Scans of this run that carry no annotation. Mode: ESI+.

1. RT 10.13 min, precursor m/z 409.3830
data = {95.0859: 1000, 109.1013: 950, 149.1324: 694, 121.1012: 622, 123.1168: 575, 81.0703: 540, 135.1167: 489, 107.0858: 459, 69.0704: 371, 137.1324: 341, 203.1790: 318, 147.1165: 301, 191.1791: 297, 133.1010: 223, 93.0703: 212, 161.1324: 208, 163.1480: 199, 83.0860: 196, 217.1951: 192, 205.1954: 169, 119.0854: 153, 175.1482: 147, 97.1016: 144, 189.1635: 141, 177.1637: 134, 409.3826: 126, 231.2103: 123, 67.0548: 120, 55.0548: 114, 257.2259: 111, 111.1169: 110, 243.2104: 109, 308.8071: 102, 105.0699: 100, 271.2413: 95, 173.1322: 76}

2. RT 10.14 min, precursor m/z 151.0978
data = {151.0976: 1000, 111.0794: 807, 110.0715: 465, 109.0764: 164, 124.0870: 163, 134.0712: 128, 67.0297: 118, 69.0453: 112, 68.0500: 101, 83.0608: 85, 84.0560: 75, 82.0656: 61, 95.0607: 61, 68.0330: 59, 135.0917: 51, 122.0714: 48, 97.0764: 47, 107.0606: 31, 123.0918: 28, 70.0657: 27, 112.0824: 27, 94.0656: 27, 56.0501: 25, 93.0450: 24, 58.0658: 24, 81.0452: 22, 85.0766: 21, 59.0612: 20, 108.0560: 19, 133.0764: 17}

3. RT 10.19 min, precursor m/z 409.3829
data = {109.1015: 1000, 95.0859: 982, 149.1325: 710, 121.1014: 566, 81.0704: 547, 123.1170: 501, 135.1168: 500, 107.0858: 463, 69.0705: 357, 137.1326: 312, 191.1794: 312, 147.1170: 275, 203.1797: 263, 161.1325: 254, 83.0860: 231, 93.0704: 215, 163.1481: 212, 217.1951: 207, 133.1012: 206, 97.1016: 167, 205.1944: 153, 119.0858: 153, 67.0549: 149, 175.1483: 146, 189.1635: 146, 57.0705: 120, 409.3832: 114, 105.0704: 109, 231.2107: 107, 177.1636: 107, 243.2107: 101, 229.1948: 98, 257.2259: 95, 308.8071: 92, 111.1170: 88, 159.1172: 86}

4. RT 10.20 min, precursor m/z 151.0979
data = {151.0977: 1000, 111.0794: 769, 110.0715: 468, 124.0870: 164, 109.0764: 148, 134.0712: 126, 69.0453: 104, 67.0297: 101, 83.0608: 98, 68.0501: 98, 84.0561: 79, 82.0656: 51, 135.0914: 46, 97.0764: 44, 95.0606: 43, 68.0330: 43, 122.0715: 40, 123.0919: 34, 93.0451: 32, 94.0653: 30, 112.0828: 29, 107.0606: 29, 56.0502: 28, 58.0658: 26, 81.0452: 26, 70.0658: 23, 59.0611: 22, 133.0759: 20, 111.0559: 19, 108.0563: 19, 85.0766: 16}

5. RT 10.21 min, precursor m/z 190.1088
data = {149.0820: 1000, 148.0869: 811, 190.1080: 656, 107.0606: 549, 150.0903: 388, 80.0500: 314, 108.0559: 207, 163.0975: 202, 173.0820: 195, 67.0297: 186, 122.0717: 176, 95.0858: 157, 66.0345: 146, 110.0716: 146, 121.1013: 129, 111.0794: 128, 109.1014: 126, 109.0765: 118, 81.0451: 106, 95.0608: 101, 124.0870: 96, 133.1012: 96, 135.1167: 89, 107.0856: 88, 134.0710: 87, 147.0664: 85, 136.0869: 79, 167.0064: 73, 93.0703: 72, 83.0607: 71, 123.0664: 68, 150.1025: 67, 56.0501: 65, 119.0856: 65, 132.0556: 63, 162.1028: 59}

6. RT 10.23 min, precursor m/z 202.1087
data = {161.0821: 1000, 120.0557: 166, 202.1084: 154, 162.0880: 67, 93.0451: 62, 179.0927: 56, 114.9565: 54, 134.0712: 49, 121.0640: 48, 79.0295: 45, 175.0977: 35, 102.0916: 33, 119.0604: 30, 132.9670: 26, 68.0501: 25, 95.0607: 25}

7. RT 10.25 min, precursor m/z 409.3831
data = {95.0859: 1000, 109.1014: 972, 149.1324: 655, 81.0704: 596, 121.1013: 595, 123.1170: 543, 135.1168: 534, 107.0858: 473, 137.1324: 391, 69.0704: 352, 191.1794: 340, 203.1793: 318, 147.1168: 313, 93.0702: 262, 161.1322: 241, 217.1951: 237, 83.0860: 234, 163.1479: 204, 133.1010: 192, 119.0855: 187, 314.8188: 173, 175.1472: 163, 97.1015: 151, 205.1949: 149, 105.0700: 140, 409.3819: 140, 177.1638: 138, 308.8069: 129, 189.1640: 128, 226.8934: 112, 67.0548: 111, 111.1169: 107, 257.2260: 104, 271.2414: 97, 201.1641: 95, 231.2104: 95}

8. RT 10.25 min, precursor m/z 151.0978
data = {151.0977: 1000, 111.0794: 808, 110.0716: 463, 124.0871: 162, 109.0764: 154, 134.0712: 110, 68.0500: 104, 67.0297: 94, 83.0609: 93, 69.0453: 77, 84.0561: 75, 135.0918: 52, 68.0331: 50, 82.0656: 49, 97.0764: 43, 95.0607: 39, 122.0714: 36, 123.0920: 33, 81.0453: 29, 93.0450: 29, 70.0657: 28, 56.0502: 28, 59.0611: 27, 112.0829: 27, 58.0658: 27, 107.0606: 26, 94.0656: 24, 108.0558: 18, 85.0765: 18}

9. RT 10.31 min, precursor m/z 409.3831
data = {95.0859: 1000, 109.1014: 886, 149.1324: 618, 135.1168: 563, 121.1013: 552, 81.0704: 549, 123.1169: 469, 107.0859: 444, 147.1167: 357, 69.0704: 348, 137.1322: 279, 203.1803: 262, 161.1324: 228, 217.1960: 210, 163.1475: 206, 191.1796: 205, 93.0703: 205, 83.0861: 197, 119.0856: 191, 133.1015: 174, 189.1633: 166, 175.1478: 166, 97.1016: 163, 205.1947: 162, 308.8074: 142, 187.1484: 126, 314.8174: 124, 57.0704: 119, 67.0548: 115, 231.2109: 102, 318.7912: 102, 257.2267: 101, 409.3819: 100, 159.1162: 97, 105.0702: 97, 177.1635: 89}

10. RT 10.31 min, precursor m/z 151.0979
data = {151.0977: 1000, 111.0794: 835, 110.0716: 443, 109.0764: 153, 124.0871: 150, 67.0297: 125, 134.0713: 111, 69.0453: 98, 68.0501: 96, 83.0609: 94, 68.0331: 72, 84.0560: 69, 110.0833: 62, 135.0919: 58, 82.0656: 49, 95.0607: 44, 97.0765: 42, 122.0715: 37, 63.9971: 34, 112.0826: 33, 93.0451: 31, 56.0502: 29, 94.0656: 28, 81.0452: 27, 123.0918: 27, 70.0657: 27, 58.0658: 25, 107.0607: 24, 85.0765: 23, 59.0611: 20, 133.0760: 17}

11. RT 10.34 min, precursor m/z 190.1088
data = {149.0820: 1000, 148.0867: 690, 190.1078: 681, 107.0607: 438, 150.0902: 411, 163.0975: 249, 67.0297: 234, 80.0499: 232, 122.0714: 217, 64.0091: 198, 173.0822: 191, 108.0559: 145, 110.0717: 132, 147.0666: 111, 66.0344: 108, 81.0452: 107, 109.1012: 106, 109.0763: 103, 95.0858: 102, 111.0797: 102, 121.0762: 93, 95.0608: 90, 135.1167: 90, 121.1007: 86, 124.0865: 83, 136.0866: 81, 107.0853: 71, 83.0604: 67, 97.0758: 64, 123.0663: 63, 147.1163: 62, 81.0702: 62, 119.0849: 60, 150.1020: 58, 133.1003: 58, 146.0705: 58}

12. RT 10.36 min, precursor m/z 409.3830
data = {109.1014: 1000, 95.0859: 971, 149.1325: 823, 135.1169: 572, 69.0704: 564, 81.0704: 562, 121.1015: 544, 123.1169: 459, 107.0859: 400, 137.1325: 369, 147.1164: 355, 191.1792: 313, 161.1320: 312, 63.8972: 287, 63.8934: 281, 203.1793: 261, 133.1011: 228, 163.1476: 219, 93.0703: 202, 97.1016: 179, 119.0857: 177, 189.1631: 177, 83.0860: 174, 308.8077: 172, 217.1944: 166, 205.1949: 166, 314.8177: 141, 243.2101: 137, 318.7917: 137, 175.1479: 133, 67.0548: 119, 105.0701: 119, 336.8031: 114, 177.1634: 109, 57.0705: 109, 409.3822: 67}

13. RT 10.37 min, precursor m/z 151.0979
data = {151.0976: 1000, 111.0794: 750, 110.0715: 492, 124.0870: 179, 109.0764: 144, 67.0297: 121, 134.0713: 118, 69.0453: 110, 68.0500: 105, 83.0609: 89, 84.0561: 82, 82.0656: 60, 135.0917: 59, 122.0714: 56, 68.0331: 53, 97.0763: 50, 95.0607: 43, 123.0918: 37, 64.0015: 35, 93.0451: 32, 107.0607: 32, 81.0453: 27, 70.0657: 27, 94.0656: 26, 56.0502: 26, 59.0610: 24, 58.0658: 22, 112.0826: 21, 68.0268: 19, 133.0760: 18, 85.0766: 18, 108.0559: 16, 111.0555: 16, 64.0053: 15}

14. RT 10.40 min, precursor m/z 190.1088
data = {149.0821: 1000, 190.1083: 630, 148.0869: 604, 107.0607: 527, 150.0903: 372, 173.0821: 225, 80.0501: 222, 163.0979: 210, 67.0297: 204, 122.0716: 187, 108.0562: 182, 66.0344: 164, 110.0718: 147, 111.0796: 129, 109.0765: 109, 95.0860: 101, 147.0663: 98, 95.0607: 94, 133.1019: 93, 81.0452: 89, 136.0869: 82, 121.1011: 79, 107.0855: 77, 124.0868: 74, 109.1012: 70, 135.1165: 68, 132.0552: 66, 150.1024: 66, 81.0701: 64, 134.0710: 63, 174.1020: 59, 147.1162: 58, 119.0853: 57, 83.0607: 56, 162.1019: 55, 97.0762: 50}

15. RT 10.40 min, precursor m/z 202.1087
data = {161.0821: 1000, 202.1086: 186, 120.0557: 169, 79.0295: 58, 162.0894: 55, 121.0639: 54, 63.9497: 53, 179.0926: 53, 93.0452: 48, 134.0712: 44, 175.0976: 42, 114.9566: 41, 102.0917: 40, 119.0604: 35, 95.0606: 31, 68.0501: 22, 67.0295: 20}

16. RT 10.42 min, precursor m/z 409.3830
data = {109.1013: 1000, 95.0859: 943, 121.1014: 631, 149.1327: 620, 135.1168: 543, 107.0858: 541, 81.0703: 509, 123.1170: 470, 69.0704: 396, 203.1793: 309, 147.1168: 307, 137.1321: 295, 161.1323: 292, 308.8077: 259, 93.0703: 254, 191.1793: 244, 217.1950: 241, 133.1012: 235, 119.0857: 213, 83.0860: 212, 163.1482: 209, 314.8171: 202, 318.7914: 190, 97.1014: 171, 205.1953: 171, 208.8826: 152, 189.1639: 149, 409.3816: 146, 296.8079: 144, 175.1480: 142, 57.0705: 140, 298.8229: 93, 243.2111: 85, 201.1633: 85, 105.0701: 81, 226.8939: 80}

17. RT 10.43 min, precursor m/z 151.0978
data = {151.0976: 1000, 111.0793: 789, 110.0715: 482, 124.0869: 174, 109.0764: 154, 134.0712: 123, 69.0453: 116, 67.0297: 111, 68.0500: 105, 83.0608: 92, 84.0561: 74, 82.0655: 50, 68.0330: 49, 135.0917: 44, 63.9989: 43, 95.0607: 43, 97.0764: 42, 122.0713: 41, 123.0915: 32, 56.0502: 31, 107.0606: 30, 93.0451: 29, 112.0826: 27, 70.0657: 27, 94.0653: 25, 59.0610: 25, 58.0658: 23, 85.0764: 21, 81.0452: 19, 133.0762: 17}

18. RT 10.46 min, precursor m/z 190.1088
data = {149.0820: 1000, 148.0868: 792, 190.1078: 631, 107.0607: 617, 150.0904: 387, 67.0297: 273, 108.0561: 223, 173.0820: 220, 80.0499: 209, 122.0714: 201, 163.0979: 194, 66.0344: 157, 110.0717: 136, 111.0798: 123, 109.1015: 110, 109.0765: 105, 95.0607: 105, 81.0450: 97, 147.0666: 96, 95.0860: 91, 124.0871: 86, 107.0858: 83, 121.1015: 83, 81.0704: 82, 83.0609: 73, 167.0066: 72, 135.1169: 67, 133.1013: 66, 134.0713: 63, 121.0763: 60, 69.0705: 60, 68.0500: 59, 132.0557: 57, 105.0703: 57, 108.0642: 57, 119.0857: 55}

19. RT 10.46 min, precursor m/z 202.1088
data = {161.0821: 1000, 202.1087: 178, 120.0558: 161, 179.0928: 60, 93.0452: 55, 134.0713: 53, 162.0885: 52, 121.0640: 50, 79.0295: 48, 175.0979: 42, 114.9565: 39, 102.0916: 33, 119.0605: 30, 95.0606: 24, 68.0502: 24}

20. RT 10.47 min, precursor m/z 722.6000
data = {722.5980: 1000, 64.0223: 75, 466.3560: 7}

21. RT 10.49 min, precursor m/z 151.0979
data = {151.0977: 1000, 111.0794: 783, 110.0716: 489, 124.0870: 171, 109.0765: 141, 134.0713: 118, 67.0297: 118, 69.0453: 112, 68.0501: 100, 83.0608: 93, 84.0561: 80, 122.0714: 59, 68.0331: 56, 135.0918: 54, 82.0656: 50, 97.0765: 43, 123.0917: 40, 95.0607: 40, 93.0452: 32, 64.0048: 30, 112.0825: 28, 56.0501: 28, 107.0607: 28, 85.0765: 26, 81.0454: 25, 133.0757: 25, 70.0658: 24, 94.0655: 24, 59.0610: 22, 58.0658: 22, 64.0009: 20, 111.0554: 20, 108.0561: 18}

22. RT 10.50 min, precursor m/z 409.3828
data = {109.1016: 1000, 95.0860: 885, 81.0703: 651, 149.1325: 622, 121.1014: 511, 135.1170: 503, 107.0859: 457, 123.1170: 384, 69.0704: 324, 147.1168: 293, 161.1324: 280, 137.1324: 273, 191.1797: 252, 308.8063: 249, 93.0701: 247, 203.1793: 233, 133.1013: 218, 217.1949: 206, 163.1482: 189, 314.8188: 178, 175.1480: 171, 119.0856: 167, 57.0706: 164, 205.1953: 157, 189.1637: 155, 83.0859: 148, 318.7929: 144, 105.0702: 132, 243.2114: 125, 97.1016: 81, 55.0549: 81, 111.1173: 75, 96.0892: 70, 409.3798: 70, 65.9002: 69, 187.1482: 67}

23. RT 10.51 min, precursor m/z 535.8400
data = {64.0290: 1000, 89.0601: 354, 57.0705: 84, 261.2995: 75, 436.7175: 67, 71.0863: 61, 205.1774: 52, 184.2224: 52}

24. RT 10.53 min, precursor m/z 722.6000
data = {722.5984: 1000, 64.0102: 47, 64.0066: 12, 437.3250: 8}

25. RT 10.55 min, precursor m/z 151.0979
data = {151.0977: 1000, 111.0794: 783, 110.0716: 464, 124.0871: 154, 109.0765: 149, 67.0297: 125, 134.0712: 114, 68.0501: 95, 69.0453: 90, 83.0609: 85, 84.0561: 74, 68.0331: 73, 82.0656: 61, 135.0918: 55, 97.0766: 42, 122.0714: 42, 95.0609: 39, 56.0502: 37, 123.0918: 35, 63.9555: 33, 112.0827: 31, 70.0656: 29, 107.0607: 27, 59.0611: 25, 93.0452: 24, 94.0656: 24, 133.0758: 23, 81.0453: 23, 58.0658: 22, 85.0766: 21, 68.0268: 16, 108.0809: 16}

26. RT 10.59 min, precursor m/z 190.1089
data = {149.0820: 1000, 148.0870: 784, 190.1080: 665, 107.0607: 563, 150.0897: 398, 80.0500: 239, 163.0974: 238, 67.0297: 227, 122.0716: 219, 173.0819: 188, 108.0563: 187, 66.0345: 166, 111.0796: 133, 110.0717: 132, 109.0762: 118, 133.1015: 115, 147.0661: 115, 95.0861: 105, 150.1026: 89, 107.0858: 87, 83.0608: 81, 124.0869: 78, 109.1013: 76, 136.0868: 71, 68.0501: 71, 81.0452: 70, 95.0607: 68, 121.1013: 68, 119.0856: 63, 146.0712: 63, 81.0703: 59, 135.1165: 59, 134.0712: 55, 123.0668: 50, 167.0065: 34, 162.1025: 33}

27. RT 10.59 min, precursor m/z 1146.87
data = {1146.8667: 1000, 861.5940: 26, 862.5955: 20}

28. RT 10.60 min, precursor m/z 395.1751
data = {98.0968: 1000, 311.1170: 512, 182.1539: 174, 312.1205: 62, 99.1001: 39, 96.0808: 23}

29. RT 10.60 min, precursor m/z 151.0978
data = {151.0976: 1000, 111.0794: 813, 110.0716: 489, 124.0870: 171, 109.0765: 146, 67.0297: 138, 134.0712: 114, 68.0500: 106, 69.0453: 97, 83.0608: 90, 68.0330: 74, 84.0561: 73, 82.0656: 64, 135.0918: 56, 95.0607: 53, 122.0715: 46, 123.0916: 41, 97.0764: 40, 93.0450: 37, 112.0826: 31, 56.0502: 29, 107.0606: 29, 70.0656: 28, 94.0654: 28, 81.0452: 22, 133.0759: 22, 85.0763: 21, 58.0659: 21, 108.0563: 21, 59.0611: 20, 68.0268: 19}

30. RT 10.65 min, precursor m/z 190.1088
data = {149.0819: 1000, 148.0868: 765, 190.1080: 738, 107.0607: 550, 150.0901: 406, 80.0500: 274, 122.0715: 234, 67.0297: 225, 173.0817: 204, 163.0977: 198, 108.0556: 186, 66.0344: 166, 110.0715: 152, 121.1012: 104, 81.0452: 100, 111.0798: 99, 147.0662: 98, 95.0607: 91, 124.0871: 91, 135.1164: 87, 109.0759: 78, 83.0605: 75, 133.1008: 73, 132.0552: 71, 136.0864: 68, 108.0635: 66, 109.1012: 61, 123.0662: 59, 150.1021: 58, 119.0854: 58, 95.0856: 52, 56.0500: 52, 68.0498: 50, 167.0056: 49, 174.1018: 48, 121.0760: 46}

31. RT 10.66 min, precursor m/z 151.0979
data = {151.0976: 1000, 111.0794: 801, 110.0715: 474, 124.0870: 176, 109.0764: 138, 67.0297: 114, 134.0712: 110, 68.0500: 106, 83.0609: 93, 69.0453: 87, 84.0560: 73, 68.0330: 61, 82.0656: 53, 135.0917: 50, 97.0763: 43, 95.0607: 43, 122.0713: 40, 94.0655: 36, 123.0916: 32, 93.0450: 30, 56.0502: 30, 112.0828: 28, 59.0611: 25, 58.0658: 25, 107.0607: 25, 81.0453: 25, 70.0658: 23, 85.0764: 22, 108.0556: 19, 133.0759: 19}

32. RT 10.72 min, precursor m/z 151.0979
data = {151.0977: 1000, 111.0794: 793, 110.0716: 461, 124.0870: 172, 109.0765: 142, 134.0712: 110, 67.0297: 108, 69.0453: 102, 68.0501: 95, 83.0608: 87, 84.0561: 77, 68.0330: 51, 82.0657: 47, 135.0916: 45, 95.0607: 45, 122.0715: 44, 97.0764: 39, 123.0919: 35, 56.0502: 34, 112.0828: 31, 107.0606: 31, 93.0452: 25, 59.0610: 23, 94.0654: 23, 70.0657: 20, 85.0765: 20, 81.0451: 20, 133.0761: 19, 58.0659: 17}

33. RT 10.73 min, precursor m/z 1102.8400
data = {1102.8396: 1000, 817.5637: 30, 818.5688: 19}

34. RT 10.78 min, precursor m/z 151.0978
data = {151.0977: 1000, 111.0794: 800, 110.0716: 454, 124.0871: 170, 67.0297: 163, 109.0765: 143, 134.0712: 116, 69.0453: 115, 68.0501: 103, 68.0331: 93, 83.0609: 89, 84.0561: 76, 82.0655: 53, 95.0608: 45, 135.0918: 43, 97.0764: 43, 122.0714: 42, 107.0608: 29, 93.0453: 29, 81.0452: 28, 56.0501: 26, 123.0919: 26, 112.0824: 25, 59.0610: 24, 58.0658: 23, 70.0658: 21, 94.0653: 21, 85.0767: 19, 108.0560: 19, 133.0758: 18}

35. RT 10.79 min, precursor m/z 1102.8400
data = {1102.8387: 1000, 817.5630: 34, 818.5656: 19}

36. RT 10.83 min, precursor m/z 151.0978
data = {151.0977: 1000, 111.0794: 852, 110.0716: 472, 124.0871: 172, 67.0297: 138, 109.0765: 138, 134.0712: 112, 69.0453: 109, 68.0501: 106, 83.0609: 88, 84.0560: 75, 68.0331: 74, 122.0714: 50, 135.0918: 48, 82.0655: 47, 97.0764: 45, 95.0609: 42, 107.0606: 41, 93.0452: 37, 94.0655: 31, 112.0823: 31, 56.0501: 29, 123.0917: 28, 81.0450: 25, 58.0657: 25, 59.0610: 24, 85.0765: 23, 70.0659: 20, 133.0760: 18}

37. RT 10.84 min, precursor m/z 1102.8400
data = {1102.8394: 1000, 817.5637: 34, 818.5692: 16}

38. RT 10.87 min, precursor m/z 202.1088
data = {161.0821: 1000, 120.0558: 178, 202.1086: 169, 162.0880: 62, 79.0295: 57, 179.0926: 56, 114.9564: 53, 93.0452: 51, 102.0918: 47, 134.0712: 47, 175.0975: 43, 64.0152: 42, 121.0639: 42, 119.0608: 27, 68.0501: 25, 132.9671: 23, 95.0859: 22, 95.0610: 21}

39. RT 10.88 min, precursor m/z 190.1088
data = {149.0820: 1000, 148.0868: 827, 190.1080: 697, 107.0606: 585, 150.0901: 393, 80.0500: 279, 67.0297: 267, 173.0822: 227, 122.0714: 226, 108.0560: 214, 66.0344: 202, 163.0978: 187, 110.0716: 139, 124.0875: 113, 111.0797: 112, 133.1012: 102, 81.0453: 98, 109.0764: 96, 167.0066: 88, 108.0641: 87, 147.0665: 87, 95.0860: 78, 119.0859: 78, 135.1171: 76, 95.0608: 71, 136.0870: 69, 81.0704: 68, 68.0501: 66, 121.0761: 62, 56.0502: 59, 121.1014: 56, 123.0668: 52, 65.9020: 36, 83.0609: 34, 109.0399: 33, 109.1015: 33}

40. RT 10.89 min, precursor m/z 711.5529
data = {711.5585: 1000, 219.0625: 47, 89.0598: 42, 57.0706: 39, 230.0405: 38, 331.9630: 26, 322.0631: 24, 107.0465: 23, 121.1036: 21}

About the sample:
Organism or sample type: Euphorbiaceae
MS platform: Q-Exactive Plus
Study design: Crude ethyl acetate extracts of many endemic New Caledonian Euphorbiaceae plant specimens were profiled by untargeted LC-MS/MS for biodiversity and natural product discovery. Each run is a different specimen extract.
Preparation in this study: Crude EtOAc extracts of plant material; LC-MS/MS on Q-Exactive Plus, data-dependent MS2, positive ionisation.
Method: Q-Exactive Plus, ddMS2, positive mode
Setting: New Caledonia
Extract: ethyl acetate
Material: plant crude extract
Data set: New Caledonian Euphorbiaceae part2
Accession: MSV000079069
